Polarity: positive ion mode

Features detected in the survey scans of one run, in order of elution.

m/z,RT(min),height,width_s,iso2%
606.552,7.35,2.9e3,51,-
239.969,7.35,2.5e3,2,-
279.233,7.35,1.7e4,4,-
340.392,7.35,1.1e4,3,-
335.150,7.35,5.5e3,4,-
844.535,7.35,2.9e3,13,-
229.142,7.36,4.8e3,5,-
311.255,7.36,3.5e3,6,-
327.309,7.36,3.3e3,5,-
384.307,7.36,2.8e3,22,-
702.536,7.36,2.6e3,4,-
450.290,7.36,4.5e3,3,-
125.085,7.37,7.2e3,13,-
442.423,7.37,5.4e3,3,-
344.259,7.37,2.6e3,5,-
768.565,7.37,2.5e3,3,-
201.975,7.37,3.3e3,60,-
768.548,7.37,2.6e3,4,-
578.426,7.38,3.3e3,6,-
538.343,7.39,3.4e3,18,-
273.914,7.39,2.7e3,5,-
125.082,7.39,7.0e3,2,-
516.387,7.39,3.4e3,8,-
515.359,7.39,2.8e3,3,-
111.091,7.39,2.6e3,10,-
751.390,7.40,5.4e3,2,-
361.233,7.41,1.4e4,30,-
478.327,7.41,8.8e3,30,-
217.104,7.41,6.7e3,7,-
496.340,7.41,4.9e3,3,-
229.139,7.41,4.8e3,6,-
133.063,7.41,4.3e3,92,-
515.352,7.41,2.7e3,4,-
284.913,7.42,3.2e3,3,-
400.770,7.42,3.0e3,45,-
504.343,7.42,3.1e3,15,-
538.385,7.43,5.6e3,3,-
308.190,7.43,3.8e3,3,-
166.107,7.43,3.4e3,25,-
560.378,7.44,3.3e3,3,-
124.958,7.44,2.5e3,15,-
280.095,7.45,3.6e3,8,-
435.180,7.46,1.1e4,4,-
301.075,7.46,4.3e3,54,-
218.151,7.46,3.1e3,34,-
496.438,7.46,2.7e3,3,-
735.395,7.46,5.4e3,2,-
768.573,7.46,4.9e3,4,-
259.170,7.46,3.7e3,2,-
497.152,7.46,3.4e3,3,30
723.497,7.46,3.2e3,5,-
382.164,7.46,2.7e3,3,-
752.529,7.47,8.9e3,6,-
293.225,7.47,8.6e3,3,-
717.412,7.47,4.6e3,3,-
834.597,7.47,4.6e3,5,-
383.165,7.47,4.5e3,2,-
782.851,7.47,4.5e3,3,-
850.557,7.47,4.0e3,7,-
452.170,7.47,3.7e3,3,-
247.167,7.47,3.6e3,9,-
419.202,7.47,2.9e3,4,-
115.053,7.47,2.9e3,3,-
766.570,7.47,2.5e3,3,-
147.930,7.47,2.5e3,18,-
518.362,7.47,1.0e4,6,-
453.153,7.47,4.2e3,3,37
833.581,7.47,3.7e3,4,-
522.360,7.47,2.5e3,3,-
744.590,7.48,2.8e3,3,-
519.362,7.49,2.6e3,6,-
679.416,7.49,5.4e3,3,-
516.384,7.49,2.7e3,6,-
378.297,7.50,4.7e3,6,-
384.306,7.50,3.2e3,4,-
128.019,7.50,2.7e3,5,-
189.113,7.50,2.5e3,13,-
359.241,7.50,3.4e3,18,-
166.103,7.50,3.2e3,4,-
460.271,7.50,3.2e3,20,-
332.334,7.51,1.3e4,2,-
280.099,7.51,8.1e3,2,-
310.311,7.51,6.9e3,6,-
241.885,7.51,6.2e3,1,-
595.491,7.51,2.8e3,1,-
100.112,7.51,2.6e3,4,-
723.495,7.51,2.7e3,3,-
256.263,7.52,1.8e4,4,-
343.286,7.52,1.2e4,23,-
867.541,7.52,1.1e4,8,9
398.765,7.52,2.8e3,4,-
741.530,7.52,2.7e3,10,-
893.557,7.52,2.5e3,11,-
142.983,7.52,5.0e3,4,-
381.298,7.53,1.0e4,3,-
456.439,7.53,9.8e3,3,-
403.283,7.53,6.6e3,3,-
229.142,7.53,4.1e3,4,-
289.250,7.53,2.9e3,4,-
639.282,7.53,2.9e3,11,-
